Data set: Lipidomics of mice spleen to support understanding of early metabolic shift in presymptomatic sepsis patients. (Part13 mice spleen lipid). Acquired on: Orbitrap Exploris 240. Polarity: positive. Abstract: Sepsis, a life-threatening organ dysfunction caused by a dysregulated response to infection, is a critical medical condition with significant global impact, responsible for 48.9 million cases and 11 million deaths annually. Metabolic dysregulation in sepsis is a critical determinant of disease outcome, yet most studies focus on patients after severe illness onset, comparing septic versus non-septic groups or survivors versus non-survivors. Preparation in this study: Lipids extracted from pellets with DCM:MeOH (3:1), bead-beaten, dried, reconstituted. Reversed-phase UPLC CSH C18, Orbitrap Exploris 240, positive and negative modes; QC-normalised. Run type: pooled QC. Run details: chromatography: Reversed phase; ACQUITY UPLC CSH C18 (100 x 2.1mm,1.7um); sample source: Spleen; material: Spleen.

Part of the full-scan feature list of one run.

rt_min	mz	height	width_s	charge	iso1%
13.49	748.549	1.8e5	7	-	-
13.50	990.184	1.2e6	4	1	99
13.50	1005.167	1.2e6	4	1	79
13.50	989.189	1.1e6	4	-	-
13.50	968.210	7.3e5	4	1	96
13.50	967.212	7.1e5	4	-	-
13.50	704.559	4.0e5	3	1	61
13.50	1163.285	3.9e5	4	-	-
13.50	1176.289	3.9e5	5	1	99
13.50	1101.818	3.4e5	5	-	-
13.50	1089.808	3.2e5	5	-	-
13.50	1175.283	2.8e5	5	-	-
13.50	1025.262	2.7e5	4	-	-
13.50	1118.222	2.7e5	4	1	111
13.50	1113.424	2.6e5	5	-	-
13.50	1011.250	2.4e5	5	-	-
13.50	800.314	2.3e5	3	-	-
13.50	1113.227	2.3e5	4	-	-
13.50	1010.250	2.3e5	3	-	-
13.50	921.187	2.2e5	3	-	-
13.50	1136.844	2.2e5	4	-	-
13.50	1125.233	2.1e5	4	-	-
13.50	1084.345	1.8e5	5	-	-
13.50	369.429	1.8e5	9	-	-
13.50	1402.031	1.7e5	3	-	-
13.51	850.669	1.9e6	7	1	58
13.51	1120.223	3.4e5	5	1	56
13.51	969.732	3.2e5	6	-	-
13.51	1148.253	3.0e5	3	-	-
13.51	1165.282	2.9e5	3	-	-
13.51	1125.033	2.7e5	5	-	-
13.51	950.204	2.5e5	5	-	-
13.51	930.861	2.4e5	3	-	-
13.51	1372.762	2.0e5	5	-	-
13.51	959.882	2.0e5	4	-	-
13.51	950.374	2.0e5	5	-	-
13.51	931.028	2.0e5	3	-	-
13.51	470.369	1.9e5	7	-	-
13.52	569.433	5.3e5	6	-	-
13.52	969.385	2.3e5	3	-	-
13.52	590.551	1.8e5	6	-	-
13.53	548.504	1.4e6	7	1	38
13.53	862.287	5.9e5	3	1	73
13.53	1000.291	3.5e5	3	1	61
13.53	999.292	3.2e5	5	-	-
13.53	1171.671	2.1e5	3	-	-
13.53	1286.271	2.1e5	5	-	-
13.53	475.415	2.0e5	6	-	-
13.53	685.204	1.8e5	10	-	-
13.54	952.301	1.4e6	4	1	92
13.54	980.333	9.4e5	3	1	89
13.54	662.572	7.3e5	5	1	47
13.54	817.191	6.9e5	4	1	75
13.54	945.199	4.2e5	3	1	81
13.54	683.501	3.4e5	3	1	61
13.54	796.665	3.0e5	4	-	-
13.54	576.535	2.3e5	5	-	-
13.54	338.342	1.9e5	9	-	-
13.54	432.280	1.9e5	9	-	-
13.54	948.197	1.8e5	3	-	-
13.55	686.573	8.8e5	4	1	47
13.55	667.528	7.4e5	4	1	35
13.55	691.528	6.2e5	4	1	49
13.55	979.059	3.7e5	2	-	-
13.55	242.121	1.9e5	9	-	-
13.55	258.098	1.8e5	9	-	-
13.55	841.915	1.7e5	3	-	-
13.56	752.559	6.1e5	5	-	-
13.56	707.500	6.0e5	4	-	-
13.56	1058.256	4.5e5	5	1	105
13.56	770.651	4.5e5	3	-	-
13.56	686.441	4.2e5	21	-	-
13.56	468.389	2.6e5	10	-	-
13.56	484.384	2.5e5	15	-	-
13.56	889.231	2.4e5	3	-	-
13.56	1115.323	2.2e5	3	-	-
13.57	994.348	1.6e6	3	1	87
13.57	989.243	1.5e6	5	-	-
13.57	1008.351	1.4e6	3	1	88
13.57	1007.344	9.4e5	3	-	-
13.57	701.410	5.6e5	20	-	-
13.57	828.691	4.9e5	4	-	-
13.57	760.586	3.5e5	4	-	-
13.57	512.416	2.9e5	15	-	-
13.57	696.650	1.8e5	7	-	-
13.58	1038.321	1.4e6	3	1	104
13.58	1194.312	7.4e5	3	-	-
13.58	1139.252	5.7e5	3	-	-
13.58	916.679	4.8e5	3	-	-
13.60	826.668	1.5e6	5	1	59
13.60	892.298	8.9e5	3	1	67
13.60	832.658	8.7e5	4	1	64
13.60	912.600	6.0e5	5	-	-
13.61	876.684	1.7e6	5	1	59
13.61	800.653	1.5e6	5	1	60
13.61	836.167	1.5e6	3	-	-
13.61	972.735	1.4e6	5	1	54
13.61	903.654	1.3e6	5	1	71
13.61	268.979	7.5e5	3	-	-
13.61	426.319	7.5e5	5	-	-
13.61	897.636	6.1e5	5	-	-
13.61	283.175	4.5e5	6	-	-
13.61	688.587	3.8e5	3	-	-
13.62	824.614	1.9e6	4	-	-
13.62	1147.495	1.9e6	3	-	-
13.62	1168.257	1.8e6	5	1	98
13.62	1187.352	1.6e6	6	-	-
13.62	1112.289	1.2e6	3	-	-
13.62	299.062	1.1e6	4	-	-
13.62	355.070	1.1e6	4	-	-
13.62	359.028	9.6e5	4	-	-
13.62	227.452	7.3e5	5	-	-
13.62	802.571	6.7e5	5	-	-
13.62	224.128	5.1e5	48	-	-
13.62	964.780	4.7e5	18	-	-
13.62	286.586	4.6e5	3	-	-
13.62	684.203	4.1e5	54	-	-
13.62	445.119	4.0e5	5	-	-
13.63	1196.220	1.3e6	6	-	-
13.63	1167.256	1.3e6	5	-	-
13.63	1173.339	1.0e6	3	-	-
13.63	838.629	8.3e5	4	-	-
13.63	1250.283	7.1e5	14	1	96
13.63	946.719	6.8e5	3	-	-
13.63	836.627	3.1e5	5	-	-
13.64	1404.173	1.3e6	3	1	70
13.64	1195.223	1.0e6	5	-	-
13.64	739.553	5.6e5	45	-	-
13.64	818.193	4.8e5	3	-	-
13.65	814.284	1.6e6	4	1	82
13.65	693.564	1.5e6	3	-	-
13.65	980.332	8.6e5	3	1	93
13.65	732.589	7.9e5	7	1	38
13.65	371.241	4.9e5	7	-	-
13.65	665.461	4.4e5	35	-	-
13.65	1163.284	4.1e5	5	-	-
13.66	625.517	8.9e5	3	-	-
13.66	628.588	8.2e5	3	1	45
13.66	1175.977	6.0e5	3	1	83
13.66	603.534	5.5e5	3	1	59
13.66	569.514	4.8e5	3	-	-
13.66	659.483	4.3e5	3	1	63
13.66	1120.223	4.1e5	3	-	-
13.66	620.562	3.9e5	3	-	-
13.66	954.300	3.8e5	3	-	-
13.66	1118.225	3.0e5	4	-	-
13.67	1190.313	1.9e6	3	1	107
13.67	614.568	7.1e5	7	-	-
13.67	1220.039	5.3e5	3	1	92
13.67	1253.942	3.2e5	3	-	-
13.67	1165.284	2.8e5	3	-	-
13.67	710.395	2.1e5	15	-	-
13.67	721.452	2.0e5	3	-	-
13.67	314.277	1.9e5	3	-	-
13.68	646.577	1.8e6	4	1	42
13.68	684.239	1.3e6	4	1	69
13.68	629.551	1.1e6	4	1	57
13.68	1132.274	5.9e5	3	1	88
13.68	674.608	3.7e5	3	-	-
13.68	892.745	3.0e5	3	-	-
13.69	742.281	1.7e6	3	1	60
13.69	1186.018	1.4e6	3	1	78
13.69	852.684	4.8e5	5	-	-
13.69	882.698	2.6e5	5	1	59
13.69	370.404	2.2e5	4	-	-
13.71	782.607	1.4e6	5	1	47
13.71	1386.193	7.6e5	5	1	137
13.71	1442.257	6.6e5	5	1	130
13.71	756.591	5.8e5	10	1	51
13.71	672.593	3.7e5	4	-	-
13.71	804.588	2.4e5	7	-	-
13.71	846.623	2.2e5	7	-	-
13.71	884.711	1.9e5	11	-	-
13.71	1429.232	1.8e5	3	1	85
13.72	640.584	1.0e6	7	1	49
13.72	1212.034	8.2e5	3	1	88
13.72	654.604	8.1e5	4	1	42
13.72	839.700	5.7e5	5	1	56
13.72	577.519	4.7e5	4	1	37
13.72	668.618	3.7e5	16	-	-
13.72	595.530	3.6e5	3	-	-
13.72	677.548	3.4e5	5	-	-
13.72	808.623	2.8e5	5	-	-
13.72	992.813	1.7e5	14	-	-
13.73	613.462	6.3e5	4	-	-
13.73	1262.050	5.8e5	3	1	91
13.73	771.637	3.3e5	4	-	-
13.73	698.593	1.8e5	12	1	53
13.73	1415.223	1.7e5	5	1	99
13.74	892.679	1.9e6	4	1	56
13.74	704.618	1.7e6	3	1	42
13.74	686.551	4.8e5	4	-	-
13.74	964.330	4.0e5	3	1	55
13.74	718.635	3.3e5	3	-	-
13.74	341.305	3.2e5	4	-	-
13.74	978.355	3.1e5	3	1	95
13.74	704.583	2.7e5	4	1	45
13.74	963.317	2.5e5	3	-	-
13.74	1338.189	2.3e5	3	1	121
13.74	658.513	1.8e5	9	-	-
